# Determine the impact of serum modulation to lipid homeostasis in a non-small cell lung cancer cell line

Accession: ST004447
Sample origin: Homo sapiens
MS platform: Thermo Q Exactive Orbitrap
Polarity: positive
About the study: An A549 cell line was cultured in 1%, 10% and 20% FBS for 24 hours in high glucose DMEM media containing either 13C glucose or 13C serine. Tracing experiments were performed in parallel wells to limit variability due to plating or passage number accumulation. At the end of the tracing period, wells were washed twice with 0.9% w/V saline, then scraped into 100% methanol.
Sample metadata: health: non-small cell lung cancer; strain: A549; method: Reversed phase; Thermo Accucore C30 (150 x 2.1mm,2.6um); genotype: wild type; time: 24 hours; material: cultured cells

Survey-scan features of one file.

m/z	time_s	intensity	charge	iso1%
1373.825	980	3.6e5	1	80
712.526	980	1.4e5	-	-
1378.780	980	1.4e5	1	77
713.531	980	1.2e5	1	63
684.526	981	7.6e5	-	-
685.530	981	6.5e5	-	-
707.602	981	2.8e5	-	-
417.227	981	4.8e5	2	39
297.082	981	3.7e5	-	-
750.563	981	9.9e4	1	48
700.487	983	1.7e5	1	46
738.484	983	1.1e5	-	-
815.590	984	1.8e5	1	74
817.596	984	2.5e5	1	63
744.259	985	3.6e5	1	63
819.603	985	3.1e5	1	47
521.381	985	1.3e5	-	-
804.552	986	4.7e5	1	50
857.578	987	2.4e5	1	49
708.581	987	2.0e5	-	-
733.574	987	1.2e5	-	-
711.593	988	9.8e5	1	42
723.540	988	9.6e5	1	43
715.604	988	8.1e5	1	31
709.585	988	6.8e5	1	42
516.425	988	2.7e5	1	30
739.547	988	2.4e5	1	50
709.609	988	1.8e5	-	-
749.580	988	1.3e5	1	50
736.537	988	1.2e5	-	-
732.596	988	7.9e5	1	36
705.572	988	2.0e5	-	-
854.568	988	1.8e5	1	52
735.580	988	1.3e5	-	-
744.561	988	1.2e5	-	-
743.559	988	1.1e5	-	-
745.566	988	1.0e5	1	61
733.618	989	8.0e5	-	-
735.625	989	3.3e5	-	-
734.529	989	9.8e4	-	-
